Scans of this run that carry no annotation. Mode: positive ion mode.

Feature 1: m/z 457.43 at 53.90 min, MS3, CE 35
m_z: [150.015, 344.384, 362.344, 422.384, 439.452]
abundance: [107, 61, 193, 40, 999]

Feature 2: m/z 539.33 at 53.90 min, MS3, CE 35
m_z: [455.493, 461.429, 473.472, 485.455, 503.407, 521.337]
abundance: [66, 41, 999, 103, 601, 336]

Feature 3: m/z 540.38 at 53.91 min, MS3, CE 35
m_z: [343.413, 394.992, 456.595, 474.418, 486.361, 504.472, 522.342]
abundance: [74, 178, 64, 999, 245, 780, 580]

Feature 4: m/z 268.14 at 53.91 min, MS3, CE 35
m_z: [212.051, 252.163]
abundance: [999, 44]

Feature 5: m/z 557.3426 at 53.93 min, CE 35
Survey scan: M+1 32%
m_z: [473.358, 474.487, 503.394, 504.391, 521.334, 522.382, 539.388, 540.384]
abundance: [327, 132, 255, 106, 187, 62, 999, 300]

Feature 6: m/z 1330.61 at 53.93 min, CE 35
m_z: [1121.730]
abundance: [999]

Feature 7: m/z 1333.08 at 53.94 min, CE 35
m_z: [694.607, 706.005, 783.928, 824.080, 868.586, 1105.319, 1176.312, 1180.101, 1243.811, 1248.508, 1263.447, 1303.981, 1306.189]
abundance: [154, 154, 59, 114, 174, 382, 142, 148, 69, 62, 235, 434, 999]

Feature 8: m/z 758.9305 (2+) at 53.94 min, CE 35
m_z: [540.989, 549.982, 561.337, 585.433, 607.057, 639.119, 650.956, 703.589, 714.122, 802.955, 859.594, 910.544, 959.544, 967.791, 981.654, 1080.739, 1233.068, 1260.819]
abundance: [385, 366, 105, 81, 111, 69, 104, 177, 156, 130, 101, 222, 310, 391, 212, 104, 109, 999]

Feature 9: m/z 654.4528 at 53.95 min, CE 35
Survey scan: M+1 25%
m_z: [227.093, 326.166, 409.144, 410.776, 411.441, 427.083, 428.214, 439.252, 441.326, 521.874, 522.496, 540.392, 541.600, 569.341, 618.499, 636.595, 637.746, 644.134]
abundance: [119, 189, 206, 78, 360, 130, 209, 290, 129, 131, 477, 221, 107, 73, 76, 999, 97, 107]

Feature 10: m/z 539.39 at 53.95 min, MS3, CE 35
m_z: [455.394, 473.359, 485.425, 503.350, 521.368]
abundance: [43, 999, 106, 731, 364]

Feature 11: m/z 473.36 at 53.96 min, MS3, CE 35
m_z: [208.228, 267.400, 299.393, 455.456, 456.408, 465.346]
abundance: [173, 90, 90, 999, 80, 63]

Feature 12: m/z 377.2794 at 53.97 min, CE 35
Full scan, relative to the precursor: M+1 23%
m_z: [342.168, 359.281]
abundance: [42, 999]

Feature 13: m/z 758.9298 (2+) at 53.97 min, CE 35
m_z: [257.125, 343.198, 540.974, 550.255, 558.214, 607.074, 714.650, 728.511, 740.043, 803.221, 829.997, 878.059, 910.703, 959.528, 967.358, 968.002, 1008.766, 1260.663]
abundance: [92, 82, 344, 176, 102, 112, 181, 223, 345, 285, 325, 95, 164, 311, 154, 281, 136, 999]

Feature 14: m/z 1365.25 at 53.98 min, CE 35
m_z: [1012.517, 1132.496, 1134.626, 1176.632, 1179.970, 1191.296, 1198.735, 1216.839, 1297.398, 1339.642, 1343.401, 1346.673, 1347.470]
abundance: [49, 205, 335, 780, 269, 404, 166, 331, 54, 999, 290, 297, 193]

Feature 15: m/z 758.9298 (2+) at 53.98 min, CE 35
m_z: [437.000, 540.998, 550.227, 558.198, 607.348, 638.958, 639.592, 714.627, 803.324, 840.431, 910.624, 959.530, 967.620, 1025.467, 1080.830, 1260.615, 1261.311, 1261.911]
abundance: [71, 181, 148, 194, 109, 72, 95, 211, 91, 164, 231, 234, 303, 70, 177, 999, 151, 93]

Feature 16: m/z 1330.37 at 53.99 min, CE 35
m_z: [638.027, 1192.558, 1196.430, 1290.745, 1293.918, 1315.131]
abundance: [242, 79, 130, 337, 120, 999]

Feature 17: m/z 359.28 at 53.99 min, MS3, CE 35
m_z: [200.938, 206.194, 225.203, 243.135, 245.132, 253.216, 270.464, 271.263, 288.331, 324.285, 341.492, 342.376]
abundance: [48, 63, 95, 155, 61, 170, 46, 171, 341, 77, 207, 999]

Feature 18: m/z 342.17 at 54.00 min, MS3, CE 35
m_z: [128.872, 151.087, 159.273, 164.088, 194.183, 194.893, 204.045, 206.071, 218.367, 223.222, 229.197, 230.964, 254.241, 260.271, 270.105, 272.312, 300.136, 314.377]
abundance: [291, 131, 144, 169, 296, 228, 999, 305, 364, 185, 235, 346, 259, 126, 211, 176, 309, 147]

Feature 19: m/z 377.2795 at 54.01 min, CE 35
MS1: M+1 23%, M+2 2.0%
m_z: [359.274]
abundance: [999]

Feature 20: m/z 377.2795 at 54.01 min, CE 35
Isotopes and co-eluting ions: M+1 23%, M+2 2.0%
m_z: [343.413, 359.341, 360.297]
abundance: [41, 447, 999]

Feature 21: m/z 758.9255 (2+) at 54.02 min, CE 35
m_z: [257.119, 550.284, 558.429, 638.908, 708.754, 714.588, 727.484, 803.593, 813.590, 816.048, 910.534, 918.786, 959.549, 967.710, 1080.619, 1205.505, 1260.769, 1406.456]
abundance: [125, 153, 44, 63, 55, 123, 64, 64, 53, 57, 45, 78, 121, 282, 86, 48, 999, 57]

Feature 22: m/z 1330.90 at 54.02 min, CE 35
m_z: [407.046, 603.055, 1291.844]
abundance: [229, 300, 999]

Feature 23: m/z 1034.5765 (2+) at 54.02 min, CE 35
m_z: [1840.955, 1841.938, 1879.798, 1903.505, 1927.085, 1948.924, 1951.548, 1960.321, 1964.220, 1965.004, 1970.133, 1984.473, 1985.092, 1988.716, 1991.751]
abundance: [99, 53, 83, 40, 221, 78, 56, 76, 48, 999, 111, 469, 55, 72, 455]

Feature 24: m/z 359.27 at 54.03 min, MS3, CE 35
m_z: [225.196, 243.128, 245.357, 253.249, 270.538, 271.193, 288.254, 324.210, 341.471, 342.398]
abundance: [60, 131, 52, 153, 70, 184, 431, 64, 164, 999]

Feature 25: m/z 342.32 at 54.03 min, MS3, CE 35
m_z: [175.150, 187.254, 189.973, 194.186, 206.160, 218.221, 219.151, 220.502, 225.461, 234.099, 240.970, 243.260, 244.959, 270.283, 271.736, 272.447, 314.441, 324.669]
abundance: [219, 143, 367, 290, 944, 440, 435, 142, 309, 130, 131, 999, 241, 206, 875, 303, 284, 139]

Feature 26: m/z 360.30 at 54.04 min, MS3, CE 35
m_z: [244.273, 254.239, 271.166, 272.072, 288.376, 289.190, 325.268, 342.495, 343.361]
abundance: [123, 87, 69, 103, 106, 243, 61, 176, 999]

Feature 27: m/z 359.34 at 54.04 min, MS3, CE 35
m_z: [215.274, 225.251, 243.247, 253.082, 271.310, 288.145, 324.453, 342.238, 343.379]
abundance: [58, 73, 139, 81, 125, 345, 55, 999, 87]

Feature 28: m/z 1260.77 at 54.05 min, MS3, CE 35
m_z: [546.067, 807.427, 977.666, 992.436, 1020.496, 1113.802, 1232.819]
abundance: [60, 53, 93, 48, 77, 131, 999]

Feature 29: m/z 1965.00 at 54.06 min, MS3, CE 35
m_z: [881.329, 1751.781, 1836.885, 1853.470, 1864.696, 1868.793, 1872.335, 1888.206, 1894.062, 1902.448, 1911.253, 1927.344, 1944.120, 1947.410, 1950.645, 1956.006, 1958.338, 1959.600]
abundance: [86, 192, 328, 319, 80, 219, 99, 60, 124, 273, 88, 530, 116, 228, 149, 145, 999, 77]

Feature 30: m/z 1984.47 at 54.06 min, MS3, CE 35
m_z: [1690.667, 1848.036, 1901.948, 1917.904, 1935.215, 1936.826, 1942.061, 1947.904, 1956.928, 1962.090, 1966.505, 1968.009, 1972.713, 1973.825, 1974.738, 1977.828, 1981.199]
abundance: [41, 45, 87, 120, 102, 154, 93, 53, 251, 238, 55, 926, 41, 565, 206, 43, 999]

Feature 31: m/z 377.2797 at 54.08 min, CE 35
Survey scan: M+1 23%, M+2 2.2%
m_z: [359.281]
abundance: [999]

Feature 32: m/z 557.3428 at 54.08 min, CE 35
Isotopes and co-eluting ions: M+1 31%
m_z: [473.357, 485.296, 503.416, 521.386, 539.357]
abundance: [380, 42, 313, 186, 999]

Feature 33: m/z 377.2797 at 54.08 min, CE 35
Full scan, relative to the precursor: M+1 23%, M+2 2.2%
m_z: [359.296, 360.319]
abundance: [615, 999]

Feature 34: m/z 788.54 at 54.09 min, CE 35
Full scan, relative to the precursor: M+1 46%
m_z: [603.524, 706.218, 722.739]
abundance: [999, 50, 205]

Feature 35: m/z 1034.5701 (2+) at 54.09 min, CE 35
m_z: [1370.446, 1879.489, 1897.009, 1913.468, 1934.134, 1942.618, 1946.481, 1947.258, 1950.218, 1952.946, 1956.269, 1963.707, 1968.266, 1974.227, 1981.981, 1983.281, 1990.060, 1998.366]
abundance: [107, 115, 102, 172, 297, 112, 672, 252, 419, 208, 430, 999, 128, 97, 197, 84, 465, 260]

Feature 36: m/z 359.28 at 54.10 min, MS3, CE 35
m_z: [225.239, 243.202, 245.230, 253.185, 271.272, 288.194, 324.355, 341.510, 342.277]
abundance: [96, 143, 56, 145, 216, 404, 61, 194, 999]

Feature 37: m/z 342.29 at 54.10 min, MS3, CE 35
m_z: [147.162, 169.148, 170.981, 182.326, 195.322, 204.234, 206.171, 210.124, 220.227, 232.145, 243.151, 252.996, 270.365, 271.207, 298.314, 300.360, 314.271, 324.376]
abundance: [146, 135, 288, 388, 274, 914, 999, 307, 123, 211, 226, 306, 304, 135, 135, 726, 463, 869]

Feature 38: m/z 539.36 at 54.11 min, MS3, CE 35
m_z: [455.369, 467.452, 473.423, 485.347, 503.460, 521.342]
abundance: [43, 51, 999, 103, 768, 360]

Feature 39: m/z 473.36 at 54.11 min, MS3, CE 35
m_z: [437.352, 455.369]
abundance: [90, 999]

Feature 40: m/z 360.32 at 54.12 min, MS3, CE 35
m_z: [243.248, 244.173, 246.217, 253.081, 254.250, 271.169, 272.187, 288.114, 289.242, 325.389, 342.366, 343.361]
abundance: [53, 112, 64, 42, 103, 73, 118, 75, 311, 69, 196, 999]

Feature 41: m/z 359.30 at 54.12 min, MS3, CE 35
m_z: [119.941, 121.112, 126.886, 156.956, 204.062, 213.037, 215.080, 225.502, 243.323, 253.406, 261.489, 271.171, 272.548, 288.358, 289.288, 296.243, 342.168, 343.386]
abundance: [74, 73, 171, 79, 88, 105, 138, 75, 275, 73, 88, 142, 70, 453, 70, 110, 999, 544]

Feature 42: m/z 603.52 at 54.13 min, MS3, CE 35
m_z: [215.157]
abundance: [999]

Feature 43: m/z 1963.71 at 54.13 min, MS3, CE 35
m_z: [1818.247, 1870.974, 1911.374, 1914.349, 1920.823, 1927.312, 1930.000, 1937.149, 1942.789, 1952.082, 1959.261, 1960.765, 1961.642]
abundance: [98, 134, 70, 115, 54, 999, 114, 200, 109, 62, 95, 118, 67]

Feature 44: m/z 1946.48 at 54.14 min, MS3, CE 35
m_z: [1743.750, 1796.936, 1839.188, 1841.280, 1860.609, 1863.286, 1873.514, 1897.644, 1900.113, 1909.755, 1912.069, 1912.756, 1915.643, 1918.203, 1924.336, 1932.549, 1933.294, 1938.310]
abundance: [78, 95, 255, 142, 56, 83, 137, 56, 44, 65, 123, 999, 62, 154, 251, 112, 328, 52]

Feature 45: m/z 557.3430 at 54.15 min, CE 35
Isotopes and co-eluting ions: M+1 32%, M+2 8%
m_z: [473.390, 485.271, 503.349, 521.439, 539.484]
abundance: [438, 48, 301, 251, 999]

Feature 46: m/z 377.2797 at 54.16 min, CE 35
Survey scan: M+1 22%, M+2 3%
m_z: [359.331, 360.294]
abundance: [991, 999]

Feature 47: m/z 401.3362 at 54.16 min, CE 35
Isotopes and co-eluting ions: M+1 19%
m_z: [348.398, 365.323, 366.422, 383.396, 384.369]
abundance: [253, 643, 206, 999, 248]

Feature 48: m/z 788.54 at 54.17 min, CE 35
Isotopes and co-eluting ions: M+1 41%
m_z: [603.631]
abundance: [999]

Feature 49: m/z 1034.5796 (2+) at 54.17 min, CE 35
m_z: [698.470, 1370.388, 1906.998, 1919.419, 1933.351, 1944.454, 1952.574, 1956.848, 1957.932, 1963.245, 1970.533, 1976.741, 1983.678, 1986.638, 1987.973, 1988.812, 1999.671]
abundance: [69, 118, 105, 155, 226, 999, 50, 185, 111, 64, 90, 135, 80, 69, 56, 42, 50]

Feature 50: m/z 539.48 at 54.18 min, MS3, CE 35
m_z: [455.372, 467.258, 473.453, 485.407, 503.381, 521.392]
abundance: [52, 45, 999, 104, 742, 330]

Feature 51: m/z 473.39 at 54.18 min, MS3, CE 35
m_z: [346.434, 437.443, 455.393]
abundance: [67, 138, 999]

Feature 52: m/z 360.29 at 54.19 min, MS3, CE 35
m_z: [226.245, 243.196, 244.175, 254.220, 271.232, 272.215, 288.166, 289.212, 325.277, 342.465, 343.366]
abundance: [41, 53, 85, 81, 49, 168, 73, 271, 61, 188, 999]

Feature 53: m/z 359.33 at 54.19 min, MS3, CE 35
m_z: [137.204, 177.813, 190.124, 202.289, 225.237, 243.084, 244.151, 245.215, 251.189, 252.746, 271.298, 273.346, 287.703, 288.381, 289.286, 341.705, 342.380, 343.341]
abundance: [92, 52, 53, 61, 114, 280, 167, 159, 88, 59, 634, 62, 83, 381, 197, 999, 948, 529]

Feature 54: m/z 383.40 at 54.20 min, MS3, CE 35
m_z: [267.105, 348.330, 365.438, 366.313]
abundance: [59, 236, 999, 473]

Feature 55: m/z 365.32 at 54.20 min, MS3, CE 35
m_z: [330.497, 347.194, 348.354]
abundance: [67, 44, 999]

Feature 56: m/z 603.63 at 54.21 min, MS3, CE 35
m_z: [207.206, 265.076, 404.073]
abundance: [677, 999, 339]

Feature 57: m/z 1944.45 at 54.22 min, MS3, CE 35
m_z: [1773.141, 1796.415, 1886.552, 1916.010, 1921.052, 1923.336, 1924.190, 1926.390, 1936.207, 1936.944]
abundance: [53, 129, 45, 999, 260, 331, 102, 75, 53, 275]

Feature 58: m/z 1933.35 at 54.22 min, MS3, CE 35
m_z: [977.477, 1494.807, 1543.325, 1636.736, 1776.305, 1803.988, 1812.554, 1831.282, 1860.860, 1873.365, 1875.903, 1877.316, 1894.898, 1904.086, 1909.571, 1918.354, 1923.463, 1925.580]
abundance: [69, 44, 47, 55, 676, 247, 119, 193, 78, 693, 999, 66, 671, 237, 183, 93, 88, 229]

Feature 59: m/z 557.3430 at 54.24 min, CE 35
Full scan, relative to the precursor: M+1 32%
m_z: [473.412, 503.355, 521.361, 539.322]
abundance: [397, 326, 161, 999]

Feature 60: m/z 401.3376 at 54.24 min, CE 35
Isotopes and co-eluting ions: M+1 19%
m_z: [231.232, 330.323, 348.300, 365.419, 366.264, 383.389, 384.441]
abundance: [45, 68, 288, 731, 227, 999, 246]

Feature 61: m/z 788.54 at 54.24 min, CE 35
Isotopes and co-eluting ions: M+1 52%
m_z: [603.034, 603.672, 689.182, 690.438, 715.899, 771.411, 777.154]
abundance: [54, 999, 54, 58, 44, 77, 66]

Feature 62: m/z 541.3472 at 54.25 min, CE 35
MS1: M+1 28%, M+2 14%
m_z: [445.330, 505.325, 523.365]
abundance: [42, 56, 999]

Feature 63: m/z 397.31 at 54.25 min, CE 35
m_z: [196.047, 213.202, 361.367, 379.382]
abundance: [87, 841, 436, 999]

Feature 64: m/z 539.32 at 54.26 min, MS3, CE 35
m_z: [473.411, 485.330, 503.437, 521.392]
abundance: [999, 77, 685, 395]

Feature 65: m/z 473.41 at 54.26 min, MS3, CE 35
m_z: [437.274, 455.389]
abundance: [117, 999]

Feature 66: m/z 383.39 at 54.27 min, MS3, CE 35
m_z: [267.259, 347.888, 348.553, 365.385, 366.447]
abundance: [43, 44, 208, 999, 468]

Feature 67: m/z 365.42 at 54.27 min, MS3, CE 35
m_z: [347.484, 348.378]
abundance: [116, 999]

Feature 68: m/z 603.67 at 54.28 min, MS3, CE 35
m_z: [180.371, 207.209, 247.333, 249.338, 265.334, 319.677, 321.446, 415.769, 521.442, 529.393, 547.682]
abundance: [876, 579, 999, 230, 985, 701, 257, 865, 661, 203, 635]

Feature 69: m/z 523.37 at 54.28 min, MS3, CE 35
m_z: [344.405, 427.443, 439.441, 445.348, 457.445, 469.410, 487.411, 505.428]
abundance: [53, 67, 83, 395, 569, 116, 729, 999]

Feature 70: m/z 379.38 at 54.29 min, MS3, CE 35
m_z: [213.205, 343.344, 344.426, 361.357]
abundance: [125, 76, 89, 999]

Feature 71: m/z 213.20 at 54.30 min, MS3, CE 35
m_z: [167.150, 195.061, 196.078]
abundance: [40, 173, 999]

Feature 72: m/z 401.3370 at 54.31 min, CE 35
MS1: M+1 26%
m_z: [366.317, 383.407, 384.333]
abundance: [186, 999, 179]

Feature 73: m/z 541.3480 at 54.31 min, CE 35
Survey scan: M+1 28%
m_z: [457.482, 487.307, 505.319, 523.359]
abundance: [58, 64, 117, 999]

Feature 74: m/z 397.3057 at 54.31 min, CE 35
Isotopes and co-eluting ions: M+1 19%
m_z: [196.163, 213.186, 361.321, 379.321]
abundance: [101, 905, 402, 999]

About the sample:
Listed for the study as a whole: food metagenome, blank sample
Acquired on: LTQ-FT (Thermo Fisher Scientific)
Sample: food: Bread; organism: food metagenome
Project: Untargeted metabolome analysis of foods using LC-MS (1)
